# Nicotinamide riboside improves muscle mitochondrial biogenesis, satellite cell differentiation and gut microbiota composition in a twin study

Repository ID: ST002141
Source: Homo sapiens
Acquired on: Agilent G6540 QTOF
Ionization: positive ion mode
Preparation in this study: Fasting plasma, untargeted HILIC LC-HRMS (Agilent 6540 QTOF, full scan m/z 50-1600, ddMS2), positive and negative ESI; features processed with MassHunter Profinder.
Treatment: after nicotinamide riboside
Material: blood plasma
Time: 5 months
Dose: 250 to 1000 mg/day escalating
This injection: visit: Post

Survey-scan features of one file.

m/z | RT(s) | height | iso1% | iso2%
199.129 | 166 | 5.2e2 | - | -
111.056 | 166 | 4.8e2 | - | -
665.459 | 166 | 4.7e2 | - | -
193.142 | 167 | 5.2e2 | - | -
150.126 | 167 | 4.7e2 | - | -
266.174 | 167 | 4.6e2 | - | -
385.351 | 167 | 3.7e2 | - | -
224.128 | 167 | 1.3e3 | - | -
351.327 | 167 | 7.1e2 | - | -
257.222 | 167 | 6.3e2 | - | -
335.069 | 167 | 5.3e2 | - | -
585.475 | 167 | 4.9e2 | - | -
280.239 | 167 | 3.8e2 | - | -
366.319 | 167 | 3.7e2 | - | -
313.086 | 168 | 7.5e2 | - | -
226.180 | 168 | 7.2e2 | - | -
274.014 | 168 | 5.0e2 | - | -
185.165 | 168 | 4.9e2 | - | -
410.342 | 168 | 4.7e2 | - | -
760.582 | 168 | 4.1e2 | - | -
333.300 | 169 | 9.6e2 | - | -
227.177 | 169 | 9.5e2 | - | -
644.495 | 169 | 7.5e2 | - | -
679.509 | 169 | 5.3e2 | - | -
454.373 | 169 | 4.7e2 | - | -
59.060 | 169 | 4.6e2 | - | -
199.179 | 169 | 3.9e2 | - | -
164.128 | 169 | 3.9e2 | - | -
158.118 | 169 | 1.1e3 | - | -
469.392 | 169 | 8.7e2 | - | -
262.254 | 169 | 7.6e2 | - | -
158.963 | 169 | 7.3e2 | - | -
155.117 | 169 | 6.6e2 | - | -
887.563 | 169 | 6.3e2 | - | -
522.354 | 169 | 3.7e2 | - | -
909.545 | 170 | 1.4e3 | 54 | -
625.523 | 170 | 5.7e2 | - | -
229.199 | 170 | 4.0e2 | - | -
497.423 | 170 | 9.1e2 | - | -
243.132 | 170 | 5.3e2 | - | -
931.528 | 170 | 5.0e2 | - | -
319.284 | 170 | 4.8e2 | - | -
144.102 | 170 | 3.7e2 | - | -
285.297 | 171 | 6.8e2 | - | -
243.289 | 171 | 6.4e2 | - | -
538.537 | 171 | 5.5e2 | - | -
153.138 | 171 | 3.9e2 | - | -
255.206 | 171 | 3.8e2 | - | -
425.366 | 172 | 7.8e2 | - | -
168.121 | 172 | 6.1e2 | - | -
157.134 | 172 | 5.8e2 | - | -
251.183 | 172 | 4.8e2 | - | -
710.206 | 172 | 4.3e2 | - | -
659.508 | 172 | 4.1e2 | - | -
195.183 | 172 | 4.0e2 | - | -
227.171 | 172 | 1.3e3 | - | -
391.283 | 172 | 7.8e2 | - | -
172.133 | 172 | 5.5e2 | - | -
160.108 | 172 | 5.4e2 | - | -
111.091 | 172 | 4.3e2 | - | -
119.088 | 173 | 6.9e2 | - | -
354.339 | 173 | 5.9e2 | - | -
290.286 | 173 | 5.0e2 | - | -
242.219 | 173 | 4.8e2 | - | -
363.310 | 173 | 7.4e2 | - | -
114.054 | 173 | 6.6e2 | - | -
707.495 | 173 | 4.8e2 | - | -
453.398 | 174 | 8.8e2 | - | -
136.050 | 174 | 5.0e2 | - | -
242.224 | 174 | 4.9e2 | - | -
76.075 | 174 | 4.8e2 | - | -
265.115 | 174 | 4.0e2 | - | -
759.571 | 174 | 3.8e2 | - | -
212.143 | 175 | 1.2e3 | - | -
336.314 | 175 | 1.1e3 | - | -
309.298 | 175 | 6.8e2 | - | -
199.132 | 175 | 6.5e2 | - | -
541.451 | 175 | 6.2e2 | - | -
312.156 | 175 | 4.9e2 | - | -
173.128 | 175 | 4.7e2 | - | -
89.059 | 175 | 3.7e2 | - | -
243.287 | 176 | 1.2e3 | - | -
358.092 | 176 | 6.9e2 | - | -
557.445 | 176 | 6.3e2 | - | -
708.499 | 176 | 5.4e2 | - | -
128.107 | 176 | 3.9e2 | - | -
599.503 | 177 | 1.7e3 | - | -
166.086 | 177 | 7.4e2 | - | -
283.174 | 177 | 4.1e2 | - | -
288.227 | 177 | 3.9e2 | - | -
556.442 | 178 | 1.7e3 | - | -
312.326 | 178 | 1.1e3 | - | -
146.118 | 178 | 6.4e2 | - | -
229.197 | 178 | 5.8e2 | - | -
372.276 | 178 | 5.1e2 | - | -
162.127 | 178 | 4.9e2 | - | -
859.533 | 178 | 4.0e2 | - | -
300.200 | 178 | 3.7e2 | - | -
276.195 | 178 | 1.4e3 | - | -
881.516 | 178 | 1.0e3 | 46 | -
541.449 | 179 | 6.5e2 | - | -
237.232 | 179 | 6.2e2 | - | -
174.126 | 179 | 5.7e2 | - | -
396.358 | 179 | 5.1e2 | - | -
231.169 | 179 | 3.8e2 | - | -
199.129 | 180 | 8.9e2 | - | -
440.356 | 180 | 4.6e2 | - | -
153.100 | 180 | 4.5e2 | - | -
528.430 | 180 | 4.2e2 | - | -
330.099 | 180 | 3.9e2 | - | -
231.172 | 180 | 6.2e2 | - | -
688.520 | 180 | 5.1e2 | - | -
142.097 | 181 | 6.3e2 | - | -
410.348 | 181 | 4.8e2 | - | -
59.060 | 181 | 4.2e2 | - | -
214.179 | 181 | 4.2e2 | - | -
537.534 | 181 | 1.2e3 | - | -
282.279 | 181 | 6.7e2 | - | -
195.184 | 181 | 6.2e2 | - | -
114.090 | 181 | 5.6e2 | - | -
222.114 | 181 | 4.9e2 | - | -
226.182 | 182 | 6.7e2 | - | -
428.383 | 182 | 6.1e2 | - | -
365.349 | 182 | 4.3e2 | - | -
675.673 | 182 | 4.0e2 | - | -
62.929 | 182 | 3.7e2 | - | -
923.012 | 183 | 7.1e2 | - | -
378.325 | 183 | 6.3e2 | - | -
111.054 | 183 | 5.5e2 | - | -
210.160 | 183 | 5.4e2 | - | -
364.307 | 183 | 4.7e2 | - | -
150.125 | 183 | 4.1e2 | - | -
197.129 | 183 | 1.3e3 | - | -
122.054 | 183 | 9.2e2 | - | -
385.348 | 183 | 4.5e2 | - | -
131.162 | 183 | 4.3e2 | - | -
659.512 | 183 | 4.2e2 | - | -
601.512 | 183 | 3.9e2 | - | -
322.286 | 184 | 8.4e2 | - | -
382.378 | 184 | 7.1e2 | - | -
498.403 | 184 | 5.6e2 | - | -
172.097 | 184 | 4.0e2 | - | -
145.985 | 184 | 1.1e3 | - | -
156.113 | 184 | 6.0e2 | - | -
158.066 | 184 | 4.8e2 | - | -
195.123 | 185 | 1.7e3 | - | -
358.092 | 185 | 6.6e2 | - | -
265.114 | 185 | 5.3e2 | - | -
114.055 | 186 | 9.1e2 | - | -
150.112 | 186 | 6.2e2 | - | -
228.232 | 186 | 5.4e2 | - | -
181.132 | 186 | 4.8e2 | - | -
289.291 | 187 | 9.0e2 | - | -
89.060 | 187 | 5.2e2 | - | -
280.238 | 187 | 4.5e2 | - | -
406.199 | 187 | 3.9e2 | - | -
210.158 | 187 | 3.7e2 | - | -
453.398 | 188 | 7.9e2 | - | -
224.127 | 188 | 4.0e2 | - | -
708.494 | 188 | 4.0e2 | - | -
237.233 | 188 | 3.8e2 | - | -
354.339 | 188 | 3.8e2 | - | -
86.909 | 188 | 2.1e3 | - | -
395.356 | 188 | 1.4e3 | - | -
125.937 | 188 | 9.9e2 | - | -
312.158 | 188 | 6.0e2 | - | -
227.153 | 188 | 5.5e2 | - | -
272.234 | 188 | 5.3e2 | - | -
127.934 | 188 | 4.3e2 | - | -
283.174 | 188 | 4.1e2 | - | -
601.468 | 188 | 4.1e2 | - | -
454.374 | 188 | 4.0e2 | - | -
285.298 | 189 | 7.0e2 | - | -
498.396 | 189 | 4.6e2 | - | -
229.201 | 189 | 4.1e2 | - | -
319.285 | 189 | 4.0e2 | - | -
251.181 | 189 | 3.9e2 | - | -
377.326 | 189 | 1.1e3 | - | -
707.491 | 189 | 6.8e2 | - | -
298.113 | 189 | 6.4e2 | - | -
565.567 | 189 | 6.4e2 | - | -
213.197 | 189 | 4.8e2 | - | -
141.102 | 189 | 4.3e2 | - | -
126.110 | 189 | 4.2e2 | - | -
452.357 | 189 | 4.0e2 | - | -
746.560 | 189 | 3.7e2 | - | -
132.101 | 190 | 1.9e3 | - | -
105.954 | 190 | 1.5e3 | - | -
513.418 | 190 | 8.3e2 | - | -
257.223 | 190 | 6.1e2 | - | -
782.569 | 190 | 4.2e2 | - | -
158.069 | 190 | 3.7e2 | - | -
266.222 | 191 | 7.4e2 | - | -
300.204 | 191 | 5.1e2 | - | -
628.499 | 191 | 6.9e2 | - | -
381.341 | 191 | 5.5e2 | - | -
364.308 | 191 | 4.8e2 | - | -
155.118 | 191 | 4.6e2 | - | -
391.342 | 192 | 7.1e2 | - | -
665.461 | 192 | 4.3e2 | - | -
